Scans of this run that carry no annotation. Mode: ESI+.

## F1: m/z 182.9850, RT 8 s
(90.948 9);(95.086 2);(113.964 100);(123.080 4);(131.974 62);(137.096 3);(141.959 16);(155.975 2);(159.969 32);(165.091 2)

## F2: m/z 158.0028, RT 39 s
(78.997 7);(97.008 38);(106.992 39);(125.003 100);(130.017 3);(158.003 3)

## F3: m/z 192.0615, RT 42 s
(82.014 3);(86.992 3);(100.024 13);(105.003 6);(110.008 10);(118.035 4);(128.019 100);(146.029 15);(151.035 4)

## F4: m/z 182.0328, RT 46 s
(80.948 16);(82.945 18);(99.980 6);(117.990 90);(122.060 2);(136.001 100);(136.076 2);(140.070 7);(141.006 11);(159.017 14);(164.070 5)

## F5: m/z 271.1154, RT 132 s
(79.055 1);(83.049 2);(84.044 2);(93.070 1);(95.049 2);(95.086 1);(98.060 1);(111.044 2);(123.080 2);(125.060 3);(136.076 2);(139.111 1);(147.080 2);(165.091 1);(169.076 1);(183.115 2);(211.111 2);(225.088 1);(225.125 2);(227.120 1);(230.064 1);(236.091 1);(253.083 2);(253.119 5);(253.158 2);(254.101 2);(271.116 100)

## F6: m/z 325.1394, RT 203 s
(124.076 6);(145.101 7);(157.101 6);(171.116 8);(173.096 9);(173.133 7);(199.112 9);(213.127 10);(215.107 7);(215.143 7);(220.097 6);(241.122 10);(243.100 7);(250.108 13);(259.133 10);(261.115 11);(262.108 9);(265.118 8);(279.132 12);(280.118 9);(289.115 9);(290.103 8);(293.114 17);(307.128 43);(307.165 13);(308.114 18);(308.150 7);(325.142 100)

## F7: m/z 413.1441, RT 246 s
(189.091 32);(201.091 34);(213.091 35);(229.086 36);(231.101 31);(243.101 45);(245.117 32);(257.080 32);(257.118 40);(271.097 38);(273.112 31);(275.093 35);(285.112 38);(289.107 58);(303.123 40);(317.103 62);(331.118 49);(335.115 46);(345.098 34);(349.129 70);(363.107 35);(367.144 35);(377.122 73);(378.165 35);(381.123 38);(395.133 69);(396.124 41);(413.138 100)

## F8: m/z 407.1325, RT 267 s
(197.096 6);(211.112 7);(227.106 7);(239.107 5);(241.122 5);(255.102 7);(269.118 7);(283.134 7);(297.112 7);(301.108 6);(301.145 6);(311.129 8);(315.125 7);(325.145 6);(329.106 5);(329.139 5);(343.119 9);(343.155 9);(347.153 5);(361.130 11);(366.160 6);(371.151 9);(375.110 9);(375.159 8);(389.118 18);(389.171 16);(390.160 6);(407.133 100)

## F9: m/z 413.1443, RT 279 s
(173.096 59);(189.091 62);(201.091 69);(215.107 76);(229.087 69);(229.123 73);(231.101 63);(243.101 79);(245.117 61);(247.096 61);(257.118 77);(261.111 56);(271.097 79);(271.133 57);(275.092 65);(289.107 94);(299.128 58);(303.123 72);(317.102 92);(331.118 77);(331.155 68);(335.114 77);(349.129 100);(363.105 80);(377.118 81);(377.168 57);(378.164 79);(395.131 99)

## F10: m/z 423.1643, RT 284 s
(213.091 17);(215.106 15);(225.092 15);(227.107 15);(239.107 17);(241.122 15);(253.123 19);(271.095 16);(281.117 18);(285.113 18);(299.092 15);(299.128 26);(313.108 16);(313.144 18);(317.141 16);(327.123 22);(331.119 15);(341.139 19);(345.135 21);(359.150 30);(363.148 15);(373.131 19);(377.168 16);(387.144 26);(391.149 27);(405.117 30);(405.162 46);(423.169 100)

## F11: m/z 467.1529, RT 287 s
(225.089 8);(227.105 8);(253.121 7);(255.100 7);(257.115 7);(267.099 8);(297.110 10);(311.125 9);(315.122 7);(325.105 9);(329.100 7);(329.136 7);(343.114 8);(353.100 8);(357.132 9);(361.126 8);(371.111 10);(385.125 7);(385.163 8);(389.120 10);(403.135 9);(407.130 8);(417.109 9);(421.148 7);(431.123 11);(435.127 10);(449.139 17);(467.149 100)

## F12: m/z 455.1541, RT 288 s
(163.076 19);(173.097 19);(227.107 26);(231.102 20);(239.108 19);(255.103 19);(257.117 24);(271.097 25);(281.117 19);(285.112 27);(299.092 26);(299.128 25);(313.107 32);(313.144 24);(327.122 21);(331.117 33);(341.136 20);(349.128 19);(359.110 26);(359.149 19);(373.128 29);(377.121 27);(391.139 35);(405.113 18);(419.124 21);(423.129 26);(437.138 31);(455.148 100)

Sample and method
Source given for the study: environmental samples
MS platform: Q Exactive
Preparation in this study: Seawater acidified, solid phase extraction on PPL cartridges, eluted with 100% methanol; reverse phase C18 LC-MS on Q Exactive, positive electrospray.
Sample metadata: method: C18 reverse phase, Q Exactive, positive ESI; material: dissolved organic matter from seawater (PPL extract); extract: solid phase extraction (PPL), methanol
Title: Lab ETNP 2017 and 2018
Tags: DOM, marine metabolomes
